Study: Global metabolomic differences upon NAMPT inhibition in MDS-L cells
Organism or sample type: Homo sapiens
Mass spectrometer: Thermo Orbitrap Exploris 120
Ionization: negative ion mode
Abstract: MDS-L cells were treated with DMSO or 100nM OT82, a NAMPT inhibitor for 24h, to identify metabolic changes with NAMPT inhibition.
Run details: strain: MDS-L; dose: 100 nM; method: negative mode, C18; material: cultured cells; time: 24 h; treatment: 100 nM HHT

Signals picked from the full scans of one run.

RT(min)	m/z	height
2.93	417.211	4.4e4
2.93	687.578	4.2e4
2.93	612.331	4.1e4
2.93	731.436	3.9e4
2.93	299.044	3.2e4
2.93	269.103	3.2e4
2.93	227.056	3.1e4
2.94	305.249	1.3e5
2.94	249.985	4.5e4
2.94	598.370	4.2e4
2.94	145.039	3.6e4
2.94	116.035	3.6e4
2.94	445.336	3.7e4
2.94	345.155	3.5e4
2.94	116.905	3.0e4
2.95	116.910	4.0e4
2.95	571.326	4.0e4
2.95	679.546	3.5e4
2.95	258.864	3.5e4
2.95	285.134	3.1e4
2.95	122.025	3.0e4
2.95	221.800	2.9e4
2.95	271.228	2.8e4
2.95	331.264	1.6e5
2.95	79.018	3.1e4
2.95	104.954	3.1e4
2.96	130.957	4.0e4
2.96	887.564	4.3e4
2.96	115.950	3.0e4
2.97	597.529	1.3e5
2.97	349.236	4.2e4
2.97	466.310	3.9e4
2.97	211.061	3.6e4
2.97	366.222	5.1e4
2.97	237.099	4.5e4
2.97	487.268	4.3e4
2.97	329.161	3.9e4
2.97	211.134	3.2e4
2.97	421.148	3.1e4
2.97	315.181	3.0e4
2.97	197.082	2.9e4
2.98	641.591	6.4e4
2.98	121.944	5.1e4
2.98	437.347	5.0e4
2.98	66.018	4.4e4
2.98	538.377	4.1e4
2.98	183.066	3.9e4
2.98	227.074	3.3e4
2.98	303.145	3.0e4
2.98	473.283	4.5e4
2.98	442.266	3.5e4
2.99	99.926	3.0e5
2.99	69.009	5.7e4
2.99	141.924	5.2e4
2.99	116.906	3.4e4
2.99	95.025	3.3e4
2.99	166.023	2.8e4
2.99	146.966	1.3e5
2.99	99.045	4.8e4
2.99	642.594	3.8e4
2.99	213.113	3.7e4
2.99	73.030	3.3e4
2.99	83.050	2.8e4
3.00	189.077	4.8e4
3.00	331.140	4.7e4
3.00	341.270	4.1e4
3.00	242.176	3.7e4
3.00	239.060	3.5e4
3.00	137.987	3.2e4
3.00	155.035	3.1e4
3.00	399.975	6.6e4
3.00	157.872	4.8e4
3.00	407.283	4.7e4
3.00	539.326	3.5e4
3.00	425.258	3.3e4
3.00	116.951	3.3e4
3.00	149.945	3.0e4
3.01	115.040	1.1e5
3.01	128.933	4.8e4
3.01	75.009	4.3e4
3.01	128.942	3.9e4
3.01	391.289	3.7e4
3.01	127.077	3.2e4
3.01	215.033	2.9e4
3.01	203.074	3.8e4
3.01	257.176	3.2e4
3.02	221.067	4.1e4
3.02	392.284	3.5e4
3.02	436.343	1.5e5
3.02	535.402	1.1e5
3.02	508.273	4.0e4
3.02	453.334	3.4e4
3.02	323.090	3.2e4
3.02	316.779	3.2e4
3.03	422.328	5.7e4
3.03	101.934	3.2e4
3.03	450.359	2.1e5
3.03	337.311	1.0e5
3.03	299.114	3.9e4
3.03	403.289	3.8e4
